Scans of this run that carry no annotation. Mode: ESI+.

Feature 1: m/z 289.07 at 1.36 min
271.059 2
245.044 3
231.065 3
205.050 7
163.039 35
151.039 9
139.039 29
135.044 16
127.039 6
124.048 2
123.044 100
111.044 2
64.932 11
64.929 3

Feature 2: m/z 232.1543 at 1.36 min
214.144 26
132.102 18
115.095 3
115.076 4
114.091 100
101.060 4
96.081 4
83.050 3
69.070 3
55.055 5

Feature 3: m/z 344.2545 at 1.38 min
327.226 10
326.244 15
244.202 13
228.159 11
227.175 34
214.143 3
195.149 2
133.086 2
131.118 18
115.095 2
114.091 100
96.081 5
89.060 7

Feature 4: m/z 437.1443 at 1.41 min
249.076 9
231.065 14
207.065 8
205.049 15
189.054 5
181.049 13
165.054 21
163.039 23
151.039 7
147.044 20
140.042 4
139.039 100
129.055 8
123.044 75
85.029 71
71.050 62
69.034 5
57.034 7

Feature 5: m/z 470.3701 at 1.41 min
470.370 46
453.343 24
452.359 20
358.290 6
357.286 49
340.259 42
339.275 13
322.249 33
244.202 45
228.179 6
228.159 13
227.175 87
226.191 19
209.165 45
131.118 18
114.091 100
113.107 9
96.081 22

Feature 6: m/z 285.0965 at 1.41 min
249.076 16
231.065 90
205.049 63
203.070 33
189.055 39
185.059 12
181.049 100
177.054 39
163.039 58
161.060 14
151.039 63
139.039 39
135.044 45
121.065 12
111.044 13
69.034 32
63.956 8
55.018 7

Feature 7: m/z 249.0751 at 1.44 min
231.065 100
207.065 14
203.070 54
189.054 50
185.060 25
179.070 18
177.055 19
175.075 16
161.059 28
153.055 13
151.039 64
139.039 27
135.044 62
121.065 19
111.044 20
107.049 15
69.034 73
55.019 15

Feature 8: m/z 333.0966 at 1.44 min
207.065 9
205.050 3
193.049 4
181.049 48
179.070 3
177.055 4
175.039 3
165.055 12
164.042 4
163.039 100
161.060 7
147.044 36
139.039 8
135.044 7
127.039 8
123.044 95
119.049 6
85.029 6

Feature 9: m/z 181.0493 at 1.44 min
181.049 100
163.039 52
157.050 3
139.039 24
136.048 4
135.044 99
127.039 5
111.044 24
109.029 7
107.049 6
95.050 3
93.034 28
85.029 44
83.050 7
79.055 5
67.055 3
65.039 5
55.019 11

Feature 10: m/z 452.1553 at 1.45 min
289.070 13
205.050 6
163.039 23
151.039 10
139.039 17
129.055 3
124.047 4
123.044 100
85.029 23
71.050 12
57.034 3

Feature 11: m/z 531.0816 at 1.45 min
345.001 13
343.997 100
334.012 10
325.987 17
316.002 15
314.994 16
292.001 10
280.002 10
278.994 16
266.994 15
264.979 22
252.978 11
251.971 30
237.956 9
235.976 12
223.976 10
210.968 20
123.044 14

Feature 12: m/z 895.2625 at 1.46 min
533.241 2
460.129 13
459.126 100
327.043 3
321.095 3
311.052 2
265.056 3
161.021 10
139.039 9
85.028 2
71.050 2
69.993 2
68.988 2

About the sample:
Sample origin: Euphorbiaceae
MS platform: Q-Exactive Plus
Preparation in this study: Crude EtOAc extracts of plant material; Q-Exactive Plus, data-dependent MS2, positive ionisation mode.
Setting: New Caledonia
Method: Q-Exactive Plus, ddMS2, positive mode
Material: plant crude extract
Extract: ethyl acetate
Data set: New Caledonian Euphorbiaceae part1
Tags: euphorbiaceae, new-caledonia
Accession: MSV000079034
